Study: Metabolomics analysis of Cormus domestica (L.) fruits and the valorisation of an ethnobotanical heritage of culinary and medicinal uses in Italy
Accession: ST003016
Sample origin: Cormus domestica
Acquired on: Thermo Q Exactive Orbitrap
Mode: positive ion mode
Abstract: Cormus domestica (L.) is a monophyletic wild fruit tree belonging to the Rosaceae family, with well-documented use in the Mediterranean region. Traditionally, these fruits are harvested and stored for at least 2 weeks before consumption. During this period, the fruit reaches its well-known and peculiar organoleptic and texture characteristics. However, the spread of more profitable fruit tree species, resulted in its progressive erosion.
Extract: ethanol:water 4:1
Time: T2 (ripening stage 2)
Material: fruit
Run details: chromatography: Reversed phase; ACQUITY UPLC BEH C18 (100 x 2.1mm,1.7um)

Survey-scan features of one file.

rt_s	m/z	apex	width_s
25	217.9506	4.2e6	2
25	171.9914	3.9e6	2
25	214.9171	3.9e6	2
25	88.9524	3.5e6	2
25	82.0136	3.4e6	2
25	129.0030	3.2e6	3
25	330.9305	3.1e6	2
25	70.9794	2.9e6	2
25	174.0245	2.9e6	2
25	92.0246	2.4e6	3
25	144.9805	2.3e6	2
25	346.9083	2.3e6	2
25	151.9494	2.2e6	4
25	258.9277	2.1e6	2
25	239.9662	2.1e6	2
25	254.9324	2.0e6	2
25	344.9462	2.0e6	2
25	300.9738	2.0e6	2
25	191.0223	2.0e6	2
25	134.9578	1.9e6	2
25	222.9783	1.8e6	2
25	174.0609	1.8e6	3
25	243.9968	1.7e6	2
25	382.9277	1.6e6	2
25	401.9392	1.5e6	2
25	177.0067	1.5e6	3
25	184.9596	1.5e6	2
25	312.9199	1.4e6	2
25	251.0607	1.4e6	3
25	177.0241	1.4e6	3
25	183.9627	1.4e6	2
25	240.9169	1.4e6	2
25	332.9637	1.3e6	2
25	189.0240	1.3e6	2
25	173.0656	1.3e6	2
25	70.9976	1.2e6	3
25	257.9767	1.1e6	2
25	274.9401	1.1e6	2
25	138.9913	4.1e6	2
25	93.0214	3.4e6	2
25	124.9735	2.6e6	2
25	138.9888	1.9e6	3
25	118.0347	1.8e6	2
25	348.9412	1.5e6	2
25	251.1597	1.3e6	2
25	156.0419	4.7e6	1
25	130.0861	2.2e6	1
25	145.0259	1.3e6	1
25	156.0766	1.2e6	1
26	188.1755	1.9e6	3
26	168.9208	1.5e6	1
26	404.8272	1.1e7	1
26	488.7884	1.0e7	1
26	336.8433	8.2e6	1
26	252.8821	5.0e6	1
26	572.7497	4.5e6	1
26	420.8046	3.3e6	1
26	504.7659	2.6e6	1
26	574.7479	2.4e6	1
26	658.7094	1.4e6	1
26	588.7271	1.3e6	1
26	472.8144	1.3e6	1
26	656.7110	2.2e6	1
26	740.6725	1.5e6	1
26	626.6919	1.1e7	2
26	294.8430	8.6e6	2
26	546.7269	5.6e6	1
26	710.6533	4.9e6	1
26	526.7567	4.6e6	2
26	442.7955	4.5e6	2
26	358.8342	4.5e6	2
26	462.7653	4.4e6	1
26	251.0303	4.1e6	2
26	213.0744	3.8e6	2
26	190.9116	3.7e6	2
26	794.6144	3.0e6	1
26	276.8711	2.6e6	2
26	210.8818	2.5e6	2
26	878.5756	2.3e6	1
26	528.7550	1.9e6	1
26	610.7181	1.8e6	1
26	126.9205	1.7e6	2
26	444.7936	1.7e6	1
26	962.5361	1.6e6	1
26	964.5349	1.5e6	1
26	630.6894	1.5e6	1
26	378.8039	1.4e6	1
26	360.8323	1.3e6	1
26	714.6497	1.1e6	1
27	380.7740	6.1e6	1
27	218.0422	4.2e6	2
27	320.2348	2.4e6	3
27	112.8955	1.8e6	2
27	262.0685	1.3e6	1
27	296.8128	6.7e6	1
27	214.8496	6.0e6	1
27	176.8938	2.7e6	1
27	105.1038	2.2e6	2
27	270.9611	9.1e6	1
27	159.0051	7.5e6	1
